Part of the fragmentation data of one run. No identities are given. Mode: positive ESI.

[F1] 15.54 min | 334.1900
{"ions": [[317.1577,100],[316.2600,60],[97.1184,25],[101.1028,23],[171.1327,20],[215.1266,20],[169.0929,19],[113.0986,18],[157.1720,16],[99.1295,16],[123.1034,15],[109.0772,13],[204.1087,12],[299.2444,11],[276.2054,11],[137.0973,11],[257.1310,10],[274.1249,9],[149.0669,8],[138.9978,8],[187.2192,8],[111.0995,7]]}

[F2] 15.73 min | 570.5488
{"ions": [[272.2908,100],[553.4208,99],[225.1682,50],[514.2571,45],[254.2365,21],[496.5667,20],[328.3311,18],[552.4803,17],[311.2592,16],[135.0931,9],[371.2844,8],[149.1567,8],[513.2341,8],[535.3038,7],[510.0928,6],[215.1151,6],[561.8892,5],[272.9821,5],[123.1129,5],[137.1423,5],[207.2028,5],[283.2697,5]]}

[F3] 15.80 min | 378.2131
{"ions": [[360.2877,100],[361.2724,90],[157.1194,52],[115.0533,39],[318.2892,31],[123.1453,31],[141.0334,27],[111.1306,25],[113.1449,23],[248.2390,23],[101.1286,22],[343.2722,17],[359.3298,16],[290.2535,15],[159.0895,13],[315.2734,13],[231.1199,13],[139.0345,10],[320.3734,10],[311.1958,10],[342.2906,10],[195.1201,10]]}

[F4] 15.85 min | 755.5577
{"ions": [[184.0740,100],[570.5491,27],[185.0777,12]]}

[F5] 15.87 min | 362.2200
{"ions": [[345.2082,100],[344.3867,48],[327.0767,19],[97.1192,18],[113.1119,14],[123.1542,11],[111.0724,11],[157.0788,10],[343.2432,10],[302.2169,10],[95.0724,9],[115.0765,9],[232.2278,8],[243.2986,8],[285.1834,8],[304.2551,7],[318.2170,7],[260.2516,7],[215.1490,7],[141.1319,6],[281.1259,6],[295.2840,6]]}

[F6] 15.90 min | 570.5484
{"ions": [[272.3267,100],[225.2125,47],[328.3784,18],[496.5860,16],[553.5061,14],[135.0871,8],[514.4164,7],[149.1307,6],[137.1468,4],[123.1254,4],[273.0383,4],[207.1641,4],[158.2075,4]]}

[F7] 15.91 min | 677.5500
{"ions": [[184.0739,100],[185.0775,28],[186.0783,13]]}

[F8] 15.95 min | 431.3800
{"ions": [[165.0856,100],[166.0871,65],[412.3744,32],[402.3534,29],[167.0608,22],[413.3567,21],[205.1166,19],[206.1174,16],[311.3083,16],[403.3242,15],[163.1114,12],[164.1129,10],[191.0864,9],[219.1485,8],[220.1488,8],[207.0896,7],[192.1163,7],[177.1101,6],[312.3140,6],[175.0976,5],[234.1414,5],[290.2011,4]]}

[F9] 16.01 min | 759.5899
{"ions": [[184.0739,100],[281.0523,16],[640.4473,16],[282.0518,14],[700.4695,10],[149.0442,9],[474.4709,9],[299.0640,8],[639.4362,8],[450.6683,7],[341.0240,7],[654.4213,7],[444.2216,7],[240.1248,7],[99.1330,6],[493.7688,6],[236.9782,6],[191.1177,6],[381.0143,6],[635.0547,6],[390.0612,5]]}

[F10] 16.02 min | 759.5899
{"ions": [[700.5447,100],[741.4930,67],[504.1425,57],[629.5004,56],[281.0267,54],[699.6335,54],[503.3042,51],[701.5505,47],[742.5533,42],[635.4595,41],[618.7844,40],[430.1807,34],[429.1699,26],[505.1222,23],[283.2070,22],[184.0956,22],[671.4932,21],[724.6346,21],[457.1782,20],[729.4829,18],[502.3995,18],[619.5280,18]]}

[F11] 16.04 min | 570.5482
{"ions": [[272.3171,100],[225.2245,45],[328.3879,15],[496.5981,12],[553.5361,7],[135.1422,7],[137.1343,4]]}

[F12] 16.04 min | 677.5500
{"ions": [[184.0739,100],[185.0774,28],[186.0782,14]]}

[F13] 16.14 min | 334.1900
{"ions": [[317.2285,100],[316.2104,58],[215.1960,26],[171.0774,25],[101.1204,24],[169.1120,21],[113.0766,21],[115.1082,18],[97.0529,17],[109.1366,16],[299.2129,15],[99.1133,14],[157.1219,14],[149.0643,14],[274.1663,11],[270.9759,10],[298.3466,10],[111.0894,9],[167.1574,9],[123.1292,8],[204.2325,8],[290.3365,8]]}

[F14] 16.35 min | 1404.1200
{"ions": [[702.6190,100],[701.6843,90],[885.6969,83],[884.7266,58],[703.5869,20],[886.6620,19],[716.6530,5]]}

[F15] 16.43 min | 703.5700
{"ions": [[184.0866,100],[185.0638,26],[685.6358,12],[186.0671,9],[684.6379,8]]}

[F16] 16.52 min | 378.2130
{"ions": [[360.3726,100],[361.2907,88],[157.1493,38],[248.1087,36],[113.0491,35],[115.1549,34],[318.1394,25],[141.1661,18],[343.2290,17],[123.0458,17],[311.1991,17],[359.2797,15],[342.3407,12],[327.2448,10],[137.1482,10],[139.0964,10],[333.3442,9],[301.2893,9],[332.2904,8],[109.1343,8],[369.2578,8],[334.2272,8]]}

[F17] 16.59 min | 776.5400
{"ions": [[717.5390,100],[184.0753,33],[593.5463,13],[185.0898,7]]}

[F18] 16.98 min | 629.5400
{"ions": [[342.3495,100],[341.4112,87],[343.3197,20],[270.2791,6],[269.2777,6],[203.2235,4]]}

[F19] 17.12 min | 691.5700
{"ions": [[184.0740,100],[185.0776,26],[186.0783,11]]}

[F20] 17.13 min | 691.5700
{"ions": [[184.0329,100],[185.0426,29],[673.6258,14],[186.0428,10],[672.6573,4]]}

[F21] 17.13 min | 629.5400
{"ions": [[342.3032,100],[341.3365,81],[343.2897,29],[270.2236,6],[269.2258,6]]}

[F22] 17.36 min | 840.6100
{"ions": [[802.6703,100],[782.6988,50],[781.6671,36],[655.6890,29],[803.6581,27],[184.0338,12],[603.7443,6],[780.9213,5],[654.8504,5],[653.6844,4]]}

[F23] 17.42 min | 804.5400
{"ions": [[621.4789,100],[620.4753,59],[146.9823,43],[745.4724,41],[184.0738,24],[744.4673,18],[804.5435,18],[599.4966,15],[619.4691,14],[598.4862,5]]}

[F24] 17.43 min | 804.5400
{"ions": [[744.4927,100],[745.3179,21],[620.5726,15]]}

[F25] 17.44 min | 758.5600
{"ions": [[184.0363,100],[185.0503,22],[186.0372,5]]}

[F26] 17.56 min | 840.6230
{"ions": [[782.6482,100],[781.5420,23],[655.7125,17],[780.5430,8],[657.6157,7],[654.8099,5]]}

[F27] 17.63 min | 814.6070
{"ions": [[184.0739,100],[502.3308,32],[629.5463,17],[503.3355,13],[504.3457,11],[524.3146,10],[342.3114,10],[525.3254,9],[343.3157,8],[95.0856,8],[341.3030,7],[91.0544,5],[109.1014,5],[125.0013,5],[755.8343,5],[104.1080,4],[761.4495,4],[443.2624,4],[135.1179,4],[456.1776,4],[804.4052,4],[172.8397,4]]}

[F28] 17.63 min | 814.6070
{"ions": [[756.6365,100],[629.6147,32],[673.6140,20],[628.6522,8],[502.3873,6],[755.6722,6],[627.5932,4],[674.6628,4]]}

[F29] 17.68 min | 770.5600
{"ions": [[184.0599,100],[185.0361,20],[646.5355,14],[645.5315,10]]}

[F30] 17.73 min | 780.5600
{"ions": [[720.5043,100],[184.0675,64],[721.4625,35],[596.4772,13],[719.5143,9],[597.4803,4]]}

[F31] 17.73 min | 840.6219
{"ions": [[184.0739,100],[657.4882,23],[146.9822,11]]}

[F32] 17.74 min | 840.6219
{"ions": [[781.5677,100],[655.6901,44],[782.6885,39],[780.6556,21],[822.7001,15],[184.0767,14],[657.5849,13],[804.7546,13],[654.5994,10],[808.6582,10],[805.6431,8],[823.6677,6],[710.6013,6],[502.3828,5],[699.6500,5],[570.4231,5]]}

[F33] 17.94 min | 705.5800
{"ions": [[184.0787,100],[185.0648,24],[705.5733,14],[687.6736,11],[686.7085,8],[186.0356,8]]}

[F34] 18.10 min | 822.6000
{"ions": [[184.0273,100],[763.5017,51],[762.5151,10],[773.1274,5],[639.5576,5]]}

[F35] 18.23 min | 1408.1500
{"ions": [[704.6187,100],[703.7577,89],[887.7161,76],[886.8148,55],[705.5626,19],[888.6555,19],[718.6715,5]]}

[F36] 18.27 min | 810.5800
{"ions": [[184.0740,100],[185.0775,33],[186.0783,27],[187.0817,5],[125.0002,4]]}

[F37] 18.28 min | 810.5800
{"ions": [[184.0097,100],[185.0052,39],[186.0169,28]]}

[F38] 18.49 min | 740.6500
{"ions": [[184.0643,100],[185.0285,22],[710.8021,13],[722.7133,12],[186.0459,7],[721.7758,5]]}

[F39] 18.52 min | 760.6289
{"ions": [[577.5655,100],[701.5587,50],[184.0742,28],[146.9825,10],[185.0778,7],[578.5696,6],[760.6338,4]]}

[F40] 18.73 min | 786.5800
{"ions": [[184.0741,100],[185.0777,38],[186.0784,36],[645.4878,9],[187.0817,7],[125.0003,4]]}

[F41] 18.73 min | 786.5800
{"ions": [[184.0506,100],[185.0440,38],[186.0342,35],[743.5043,34],[645.4981,24],[187.0037,7]]}

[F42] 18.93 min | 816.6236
{"ions": [[758.7043,100],[631.5629,34],[675.6766,22],[184.1089,8],[757.8646,7]]}

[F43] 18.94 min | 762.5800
{"ions": [[184.0740,100],[186.0783,43],[185.0776,42],[187.0818,10],[125.0001,5]]}

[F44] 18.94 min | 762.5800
{"ions": [[184.0605,100],[185.0625,50],[186.0611,49],[187.0864,10]]}

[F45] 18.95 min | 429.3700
{"ions": [[429.3744,100],[165.0916,89],[163.1124,18],[205.1231,12],[219.1387,10],[191.1074,8],[401.3430,6],[177.0917,6],[233.1546,6],[303.2331,5],[411.3638,5],[289.2172,5],[149.0966,4],[175.1124,4],[275.2015,4],[373.3115,4]]}

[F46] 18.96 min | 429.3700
{"ions": [[165.1067,100],[411.3621,27],[205.1062,22],[401.3402,21],[163.1410,20],[219.1194,10],[175.0901,6],[191.0594,5],[233.1516,5],[201.1123,5],[303.2029,4],[317.2366,4],[177.1043,4]]}

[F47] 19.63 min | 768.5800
{"ions": [[184.0665,100],[185.0224,19],[527.3436,8],[526.3597,4]]}

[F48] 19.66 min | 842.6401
{"ions": [[783.6138,100],[784.7322,62],[184.0533,26],[782.6590,16],[657.6907,8],[550.4059,6]]}

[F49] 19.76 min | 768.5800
{"ions": [[184.0746,100],[185.0705,20],[527.3791,8],[186.0434,5],[709.5538,5]]}

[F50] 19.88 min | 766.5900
{"ions": [[184.0741,100],[625.5217,32],[341.3067,16],[706.4899,6],[707.4943,6],[146.9825,5]]}

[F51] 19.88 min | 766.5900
{"ions": [[625.5594,100],[706.5726,28],[707.5283,12],[184.0904,10]]}

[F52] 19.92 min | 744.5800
{"ions": [[184.0636,100],[185.0471,20],[503.3788,6],[186.0638,4]]}

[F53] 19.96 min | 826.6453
{"ions": [[767.5751,100],[184.1059,35],[768.6916,35],[279.1593,18],[462.3403,18],[766.8324,16],[794.6105,14],[808.6835,11],[280.2573,8],[791.6011,7],[464.3640,7],[809.7300,7],[685.8072,5],[641.6255,5],[643.6016,5],[790.5305,4]]}

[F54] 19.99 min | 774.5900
{"ions": [[184.0164,100],[185.0495,21],[390.2740,18],[385.2574,5],[730.6208,4]]}

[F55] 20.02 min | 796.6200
{"ions": [[184.0617,100],[185.0043,16],[736.5804,15],[737.5693,4]]}

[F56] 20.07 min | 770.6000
{"ions": [[184.0679,100],[185.0522,20]]}

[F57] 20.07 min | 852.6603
{"ions": [[184.0740,100],[283.2640,15],[279.1474,12],[657.3148,7],[146.9829,5],[842.0602,5],[252.0555,5],[275.8203,5],[171.1127,5],[411.9375,5],[111.9216,5],[115.8898,5],[338.4048,4],[177.9786,4]]}

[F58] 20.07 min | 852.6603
{"ions": [[794.7604,100],[793.7233,96],[735.7855,26],[834.7220,24],[833.7621,23],[279.1927,20],[792.7017,18],[669.7671,18],[835.7452,17],[464.4438,16],[579.6257,14],[184.1053,11],[816.6697,10],[490.3771,10],[820.7095,9],[711.7655,9],[504.6950,9],[844.4489,8],[832.8433,8],[787.3232,7],[792.0179,7],[734.7127,6]]}

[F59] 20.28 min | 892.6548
{"ions": [[761.6705,100],[834.7027,44],[760.6902,20]]}

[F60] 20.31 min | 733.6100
{"ions": [[184.0738,100],[185.0775,25],[186.0782,11]]}

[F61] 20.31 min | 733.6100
{"ions": [[184.0976,100],[185.0674,33],[715.8400,15],[186.0781,10]]}

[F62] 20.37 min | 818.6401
{"ions": [[760.7061,100],[184.0270,36],[759.8567,13]]}

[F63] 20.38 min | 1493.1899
{"ions": [[944.7788,100],[761.7237,61],[943.7858,53],[760.7258,47],[732.6965,46],[945.7786,44],[731.6973,33],[762.6888,24],[733.7010,17],[775.6972,7],[774.7039,5]]}

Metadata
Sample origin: Homo sapiens
MS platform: LTQ Velos ETD
Study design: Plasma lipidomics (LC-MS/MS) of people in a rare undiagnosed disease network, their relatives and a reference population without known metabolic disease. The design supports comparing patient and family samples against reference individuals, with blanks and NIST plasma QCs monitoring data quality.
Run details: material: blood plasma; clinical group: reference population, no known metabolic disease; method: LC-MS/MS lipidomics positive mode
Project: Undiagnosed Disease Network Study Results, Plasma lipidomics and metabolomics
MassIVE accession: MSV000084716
